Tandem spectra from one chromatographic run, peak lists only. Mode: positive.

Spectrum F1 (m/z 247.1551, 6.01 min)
strong (>30%): 124.0621
medium (5-30%): 82.9127 88.0454 111.0409 130.9837 148.0641 165.0906 168.0436 176.1061 176.8818 186.1116 190.1808 193.0430 194.1155 201.0318 202.9100 206.1248 206.9196 207.1273 223.9046 230.1408 230.8598 247.1523
weak (<5%): 97.9621 123.8784 124.1385 125.0633 136.9407 144.9026 156.9911 157.0771 186.9944 189.1098 223.8676 224.1264 224.9232

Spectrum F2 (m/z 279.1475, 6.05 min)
strong (>30%): 149.0005
medium (5-30%): 150.0038 161.0716 162.0441 198.7912 207.0173 239.1176 239.9843 274.8551
weak (<5%): 119.9853 121.0052 162.9759 168.9761 177.0344 200.9955 203.7837 205.0694 207.1568 211.8365 212.1867 234.9195 259.9831

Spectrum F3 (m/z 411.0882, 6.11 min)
strong (>30%): 411.0877
medium (5-30%): 371.0916
weak (<5%): 80.9191 100.9635 144.0691 194.0667 197.0296 226.0021 228.9794 274.8827 292.0705 301.1695 316.8395 328.9161 332.1741 335.1833 338.1319 342.9972 344.9202 349.1873 349.8335 351.0283 353.3482 359.2352 363.2838 369.2361 371.0511 374.8181 377.3400 378.2612 381.1001 385.8695 387.0531 393.1474 403.8498 409.2185

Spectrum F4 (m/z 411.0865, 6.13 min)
strong (>30%): 411.0865
medium (5-30%): 97.0721 123.0541 123.0936 125.9681 144.9879 151.0171 157.0762 163.0875 181.0330 201.0209 220.9168 227.0493 239.0332 257.0865 261.9847 269.3172 278.0652 286.9230 295.1766 322.9390 323.1679 325.0383 329.8723 337.1946 341.1548 342.8170 344.2317 350.3335 352.3734 356.1618 368.9760 382.9332 382.9810 389.1439 408.9030

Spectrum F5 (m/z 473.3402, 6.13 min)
strong (>30%): 473.3426
medium (5-30%): 109.0745 128.9449 133.0588 138.9841 166.9471 172.9583 198.1106 198.8436 208.1770 225.9586 259.9174 281.3235 287.0694 289.9257 295.0413 302.9332 304.9521 311.8883 317.9500 320.9489 333.1926 346.8985 348.9722 379.0987 382.8772 382.9855 385.8439 388.8319 401.1907 415.9308 431.2617 433.9196 437.0314 451.9670 457.8738

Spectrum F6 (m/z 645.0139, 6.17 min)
strong (>30%): 134.9009 155.0896 201.0922 214.9126 217.0768 231.1203 246.9957 300.9698 314.8151 330.7597 341.0695 367.9448 380.8666 434.8684 457.1620 460.9408 468.2053 469.1652 493.2401 493.7918 498.0082 514.9741 529.3751 531.7397 555.1774 569.0356 576.9846 587.0739 588.9374 592.8903 597.0864 603.2238 612.7695 619.1763 638.0026 645.0085

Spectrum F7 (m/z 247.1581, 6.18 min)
strong (>30%): 124.0616
medium (5-30%): 125.0645 148.0622 149.0571 150.0715 176.1081 182.9677 203.1201 207.1302 228.9588
weak (<5%): 114.9228 164.9025 166.8482 189.0947 198.1905 202.9121 206.1232 212.1308 214.1224 219.1929

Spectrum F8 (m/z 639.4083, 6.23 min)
strong (>30%): 639.4088
medium (5-30%): 140.0418 151.0529 158.9432 175.0211 175.1296 230.9198 235.0531 250.1987 278.0010 294.8824 300.0990 302.9223 336.9100 339.2034 370.1986 400.2219 420.8682 460.3376 466.7349 480.8607 487.2212 500.7466 501.0947 507.4822 538.8834 556.0806 577.0239 580.9851 583.0901 592.0118 596.0358 616.4658 630.7418 636.3597 637.3433

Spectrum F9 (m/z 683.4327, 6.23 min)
strong (>30%): 683.4327
medium (5-30%): 80.9177 169.0569 172.0468 177.9444 182.0151 193.9816 216.0690 279.1064 298.7958 311.9745 378.9707 430.1539 456.9982 461.1720 483.1091 488.7803 491.2908 501.2076 518.6014 534.7278 564.6292 573.9502 588.8029 597.3160 598.8878 601.9802 616.6223 619.9551 627.0536 627.1008 632.0264 637.9932 638.4464 642.0421 650.3881

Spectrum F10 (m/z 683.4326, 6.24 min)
strong (>30%): 683.4311
medium (5-30%): 80.9150 124.0589 139.0512 140.9933 149.0720 188.9441 206.0054 223.1149 249.1263 270.1667 277.1336 279.1849 293.8703 300.8790 358.9853 385.9377 390.7730 430.7459 445.7050 465.8333 476.8609 587.1884 589.0601 591.6643 602.0245 602.2235 605.7918 608.1466 611.0057 631.9799 634.0110 635.9634 643.8000 644.8625 681.4183

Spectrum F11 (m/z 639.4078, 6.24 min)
strong (>30%): 639.4088
medium (5-30%): 116.8915 117.8967 140.9716 158.9024 160.9974 199.0768 230.9690 251.8358 273.1571 278.9015 328.2563 341.2025 364.8565 384.0418 406.7652 427.1764 438.8175 455.3474 464.8115 470.8861 474.0952 485.8285 493.0607 534.7671 538.5165 553.2897 567.6779 573.0181 577.1421 586.7316 596.8361 598.6335 605.1926 619.3373 625.2596

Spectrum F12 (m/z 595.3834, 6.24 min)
strong (>30%): 595.3850
medium (5-30%): 149.9530 156.9839 161.0737 181.0671 229.1333 256.8428 266.8632 266.9505 268.2105 284.8665 300.7941 300.8218 311.0418 325.2231 343.1668 353.1369 385.1316 391.1550 393.1108 410.9880 426.0885 432.1396 434.2818 484.7676 519.9813 527.0807 527.1636 540.9715 545.1269 551.9971 553.2778 560.8626 575.3458 592.4007 593.5963

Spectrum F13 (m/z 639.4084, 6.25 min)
strong (>30%): 639.4114
medium (5-30%): 127.9262 158.0083 179.0783 240.8647 263.0220 266.8131 294.9875 351.2014 382.2636 391.1846 396.7900 430.9840 443.1820 456.7559 458.8761 473.0104 476.8287 482.5050 488.8424 494.1643 497.1330 527.9244 537.4916 537.7975 543.4095 560.2890 566.9656 578.4963 579.4509 581.9611 587.0789 589.0361 593.0322 597.0040 605.0073

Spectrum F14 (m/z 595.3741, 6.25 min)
strong (>30%): 595.3787
medium (5-30%): 115.0477 171.0399 172.8732 213.0266 214.0355 249.1945 252.0186 257.1740 268.8456 291.0733 301.1534 320.1408 328.1751 328.7731 340.9182 354.9836 366.9030 367.1248 369.2592 383.1782 390.7848 409.1046 410.8771 432.8315 447.1637 466.0023 468.1787 476.1602 480.9559 491.4363 510.6894 554.2310 555.2002 563.3550 591.2112

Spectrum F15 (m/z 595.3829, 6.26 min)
strong (>30%): 595.3798
medium (5-30%): 76.9733 123.0199 127.0518 171.1278 172.0434 183.0417 187.9817 237.0638 241.0685 249.0987 261.1305 262.9095 277.0025 288.9027 295.2103 339.0315 348.9976 386.0384 419.1500 450.9934 451.3212 459.9019 460.1310 460.8796 480.3838 504.2652 526.8724 530.1222 540.1122 549.9688 555.1276 563.2691 563.8607 575.1707 593.4079

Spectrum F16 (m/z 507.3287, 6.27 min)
strong (>30%): 507.3248
medium (5-30%): 80.9154 99.9597 183.0917 191.0521 197.0341 244.8768 249.9294 251.0655 256.1064 259.9871 261.0635 292.8854 300.8480 312.8548 313.0537 324.8096 329.1768 342.0659 350.0280 365.1406 379.1637 405.0222 405.8655 417.2807 424.8664 431.9837 448.8282 455.4632 458.4791 475.3047 483.1591 486.9848 492.9253 497.9984 505.3391

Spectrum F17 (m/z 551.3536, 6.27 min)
strong (>30%): 551.3520
medium (5-30%): 89.0275 120.9439 121.0744 137.0349 162.0407 171.0396 194.0333 228.8922 267.7931 277.1353 280.9076 282.8389 292.9827 308.1342 311.8849 337.0452 339.9813 347.2220 354.7833 358.9629 361.1876 361.2348 386.8775 401.1079 409.3452 414.7856 416.9658 425.2107 428.7527 493.0316 515.2977 519.3165 535.9309 549.2485 549.3350

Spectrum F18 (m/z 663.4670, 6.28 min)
strong (>30%): 663.4639
medium (5-30%): 115.0112 164.9888 211.1210 215.0728 221.1140 250.9085 260.9347 314.0467 321.0080 330.9963 341.0648 374.8756 383.0923 388.8488 404.8206 426.8454 427.0571 510.8618 541.3394 547.3077 554.2593 565.1257 576.9637 589.2460 594.7366 604.4631 614.2586 615.9713 617.9968 618.3457 618.6331 618.9866 636.8527 660.0160 661.3228

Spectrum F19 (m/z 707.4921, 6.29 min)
strong (>30%): 707.4872
medium (5-30%): 113.0380 124.0630 136.8997 138.9798 168.9177 195.0827 196.8429 231.1288 291.2225 294.8765 297.1543 303.1584 305.0444 309.1201 347.9072 367.1453 396.7982 401.8743 403.2785 415.0944 449.2521 488.7756 507.6972 510.7088 578.1120 602.8633 610.7249 613.4543 620.8036 640.9286 644.0006 644.9058 660.8392 704.3954 705.4781

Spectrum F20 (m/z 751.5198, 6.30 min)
strong (>30%): 751.5220
medium (5-30%): 123.0573 178.8716 205.1411 211.0111 243.1018 248.8782 289.1344 310.8011 319.9171 331.2141 344.9032 355.1289 357.1823 366.8784 414.8356 449.2477 450.1523 453.6725 459.4575 508.7686 529.2706 533.0536 558.6796 587.8207 625.7079 627.4619 639.1733 651.0463 689.4373 694.1484 704.0162 708.0569 715.8393 725.9349 748.4453

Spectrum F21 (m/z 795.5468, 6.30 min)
strong (>30%): 795.5441
medium (5-30%): 170.0853 222.8322 230.0946 234.9030 267.1068 286.9868 309.1588 332.9418 348.2156 382.2533 412.8083 437.2682 439.7637 483.1630 497.6798 501.0941 554.8539 579.9888 620.2651 630.8294 644.0143 646.7630 650.9792 680.5358 694.5641 700.9683 720.5491 724.0032 727.9454 748.3183 755.0669 771.0217
weak (<5%): 311.1237 351.0935 401.1285

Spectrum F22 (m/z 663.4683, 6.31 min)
strong (>30%): 663.4645
medium (5-30%): 113.0331 117.9706 133.0694 138.8911 148.9919 165.0733 201.9163 206.8695 220.9177 240.7901 255.0984 274.8561 318.8554 348.8820 349.1580 359.1519 363.1805 366.1847 388.8731 407.2066 472.9135 504.1490 510.8095 513.0211 525.8922 538.3303 572.7935 591.9090 600.9534 609.4763 612.6180 629.8872 633.5522 660.7708 661.3690

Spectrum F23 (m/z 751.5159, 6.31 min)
strong (>30%): 751.5215
medium (5-30%): 97.0377 115.0107 370.8529 566.1450 627.3041 656.5236 712.9051 729.9249 749.5048
weak (<5%): 99.0148 129.0324 181.1203 236.8787 252.8297 324.9925 334.9546 373.2227 385.2452 399.8687 424.3028 425.2067 442.8019 466.8112 498.9182 502.9240 511.2021 563.0325 635.0290 682.6903 685.5314 689.9855 698.0247 708.0526 722.9626 747.6929

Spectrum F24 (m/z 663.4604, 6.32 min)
strong (>30%): 663.4675
medium (5-30%): 141.0539 429.1001 482.0940 500.9695 509.2508 558.0171 559.5963 602.0811 607.6841
weak (<5%): 99.0141 136.9011 140.9892 176.9359 225.0741 268.8380 305.0108 306.1695 346.9710 349.0138 358.8848 400.7879 432.9731 477.5378 521.9193 553.9630 576.9076 580.7007 582.0761 585.0945 596.0403 614.8239 616.9122 644.4308 645.3463 661.4485

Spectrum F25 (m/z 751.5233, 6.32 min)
strong (>30%): 751.5218
medium (5-30%): 163.0527 177.0708 179.0434 198.8936 225.1079 226.9380 247.8262 257.0450 356.8385 394.8213 522.7881 540.9872 551.1240 558.7544 599.9674 614.7665 654.8350 674.9100 712.0082 713.1375 733.5159 749.4982
weak (<5%): 179.0848 255.1051 367.1686 368.9472 463.8431 502.8685 505.7288 552.8952 613.9824 673.8686 683.0715 688.6590 713.8704

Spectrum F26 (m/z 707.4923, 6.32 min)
strong (>30%): 707.4957
medium (5-30%): 84.8801 107.0086 126.9215 136.9749 166.0700 173.0360 212.8726 241.9438 265.0901 324.1613 351.2811 422.8076 486.9774 488.8246 493.8437 535.7046 535.8189 549.0576 549.4300 563.2090 622.0223 647.0225 666.9785 704.3484 705.4793
weak (<5%): 328.9990 418.7829 436.7144 488.7334 558.6732 594.4671 611.0663 619.8182 620.8707 663.0662

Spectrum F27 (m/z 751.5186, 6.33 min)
strong (>30%): 751.5200
medium (5-30%): 167.0174 200.9283 211.0423 260.8443 364.9680
weak (<5%): 99.9532 126.0670 172.9628 214.9392 223.0776 271.1486 345.2320 394.9746 423.3140 424.9683 441.2550 449.9037 522.6353 533.7549 567.9029 602.0178 613.8648 617.1287 637.1865 660.9576 662.4692 670.9722 691.9448 693.8207 696.8131 710.0785 730.9294 735.9698 748.3558 749.0452

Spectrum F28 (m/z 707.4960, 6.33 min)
strong (>30%): 707.4912
medium (5-30%): 123.0551 644.0181 705.4642
weak (<5%): 131.9843 138.9839 159.0980 173.9732 193.8968 238.9646 254.8044 255.9541 292.8788 361.7349 425.4094 451.2073 483.1734 527.8506 558.9280 562.0834 562.9741 593.0121 598.9965 623.0553 623.7937 630.2089 644.8678 645.0244 652.9180 666.5572 666.8595 678.9494 683.2609 689.7783 690.0706 705.1763

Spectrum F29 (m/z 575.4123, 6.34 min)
strong (>30%): 575.4098
medium (5-30%): 262.0782 264.9433 361.1525 429.9707 573.3978
weak (<5%): 80.9197 128.9280 139.9478 156.0511 183.0093 210.9587 260.8580 284.9783 295.1419 321.8586 360.8173 367.8338 374.8871 383.0483 397.1126 425.1778 436.8366 453.7188 455.3244 461.1490 469.8806 470.8670 476.0141 485.7345 496.8503 508.9589 530.9758 537.2005 551.9097 554.0042

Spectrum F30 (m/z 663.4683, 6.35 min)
strong (>30%): 663.4643
weak (<5%): 175.0271 186.9736 187.0128 200.0821 204.9117 207.0503 210.1692 244.8736 276.8868 278.8898 287.1848 323.2480 328.9350 375.0517 377.8336 389.0350 410.7298 470.7492 472.7886 538.3568 543.0866 563.8949 567.1567 581.2781 598.8000 598.8423 600.9830 603.0955 604.0438 605.2029 606.1277 611.3484 613.4764 625.2847 659.9789

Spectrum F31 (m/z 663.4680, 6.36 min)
strong (>30%): 663.4661
weak (<5%): 111.0419 113.0681 125.0282 164.8633 168.8457 191.0860 192.8704 192.9871 213.9749 216.9337 226.9126 253.0977 258.8504 309.1205 312.8736 327.1628 335.9940 374.2274 418.9959 442.1156 444.9016 519.8235 520.4879 550.7745 562.0696 568.9178 574.7996 577.4600 580.1518 585.4460 594.8386 597.9862 620.9673 637.3850 658.2250

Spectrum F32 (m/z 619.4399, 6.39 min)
strong (>30%): 540.0007 558.0150 619.4368
medium (5-30%): 186.9437 210.9013 212.8993 225.9127 226.8969 227.9103 228.8928 229.9024 245.9242 246.9075 247.9181 248.9039 265.9318 267.9276 269.9250 274.9166 287.9353 289.9301 290.9145 292.9089 309.9399 311.9362 329.9418 331.9412 351.9511 373.9517 393.9631 413.9715 415.9630 455.9823 475.9873 477.9854 541.0055

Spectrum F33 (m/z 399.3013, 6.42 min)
strong (>30%): 399.3029
medium (5-30%): 356.9939
weak (<5%): 80.9181 98.9481 115.9353 157.9463 184.9714 194.9161 197.9992 227.0783 241.9788 262.9083 264.1547 267.1078 269.1011 272.9007 283.0408 287.7657 293.1536 300.3099 301.0367 310.0875 328.0237 337.1936 341.9539 343.4106 352.3090 353.9534 365.7285 367.8421 368.9898 374.7233 384.2447 394.8221 397.1777 397.2975

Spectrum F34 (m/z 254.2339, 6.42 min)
strong (>30%): 254.2358
medium (5-30%): 80.0254 83.0547 84.9301 97.0716 99.0531 107.0590 109.0762 114.0633 121.0769 121.9657 123.0982 125.0687 126.9506 126.9847 135.0928 138.9818 140.8790 142.1020 144.9529 163.1274 192.1013 197.1178 214.8990 215.0574 220.2123 220.7863 237.2155 238.2244 247.0854
weak (<5%): 114.9107

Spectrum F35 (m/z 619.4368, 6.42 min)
strong (>30%): 540.0048 619.4389
medium (5-30%): 125.9673 185.9269 186.9453 191.9401 206.9512 212.8955 227.9121 228.8930 229.9016 245.9200 248.8994 248.9671 252.9124 254.9117 267.9283 269.9252 269.9860 270.9097 274.9233 287.9336 289.9302 309.9416 329.9478 331.9449 351.9566 391.9645 393.9674 395.9595 413.9707 415.9653 455.9854 475.9893 477.9799 558.0188

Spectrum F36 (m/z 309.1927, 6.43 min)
strong (>30%): 309.1922
medium (5-30%): 188.8972
weak (<5%): 80.0281 85.0712 111.0155 119.9471 121.0741 137.0346 156.9932 158.9164 175.8822 177.0964 184.8173 186.9500 191.0507 195.8943 204.1691 213.0260 219.0563 224.1011 235.0415 249.0247 249.1330 265.1060 273.0769 286.3152 286.9466 293.1584 307.2144

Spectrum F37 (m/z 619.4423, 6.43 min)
strong (>30%): 540.0024 619.4387
medium (5-30%): 164.9379 186.9440 210.9043 212.8960 225.9140 226.8962 227.9103 228.8969 229.9066 232.9079 245.9233 246.9073 248.9068 267.9273 269.9223 274.9193 287.9330 289.9303 290.9192 291.9247 311.9347 329.9437 331.9443 351.9528 393.9614 413.9756 415.9671 455.9841 457.9763 475.9888 477.9868 558.0077
weak (<5%): 125.9667 249.9169

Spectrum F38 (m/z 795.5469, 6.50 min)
strong (>30%): 795.5450
weak (<5%): 190.9073 208.1487 248.8662 312.9907 343.2126 349.1912 373.8690 405.1757 408.0107 414.4456 420.7731 421.0724 425.9388 426.7261 441.2204 459.2725 477.8799 525.9273 597.3124 609.5942 625.3919 626.6367 642.9668 659.4691 683.0092 684.8605 685.1812 687.7704 696.9310 699.1058 708.9478 719.1635 753.5831 755.0094 793.0662

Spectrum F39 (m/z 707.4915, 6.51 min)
strong (>30%): 707.4935
weak (<5%): 124.9989 161.1151 177.1403 213.0396 229.1789 235.0906 251.1069 310.8075 312.1320 313.0632 316.1098 319.0491 337.0328 360.8339 392.4377 430.7715 431.2177 440.8454 450.6732 463.2695 497.9018 511.4055 536.1772 541.7822 545.8196 553.9454 618.3941 626.1091 643.9924 657.8990 670.2372 683.9292 703.6315 704.8434 705.3615

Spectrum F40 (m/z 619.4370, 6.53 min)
strong (>30%): 619.4384
medium (5-30%): 225.9143 227.9114 229.9065 290.9159 455.9806 475.9828 477.9860 540.0037 558.0145
weak (<5%): 164.9376 191.9412 208.9481 210.9021 212.8969 228.8953 243.9233 245.9237 246.9039 247.9167 248.9009 254.9092 267.9294 269.9249 274.9187 285.9394 287.9347 289.9335 291.9234 309.9376 311.9366 329.9460 331.9429 393.9615 413.9717 415.9673

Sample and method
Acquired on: maXis
Sample: run type: blank
Study: 20200205 FecalKit LCMS Evaluation
Keywords: fecal, swabs
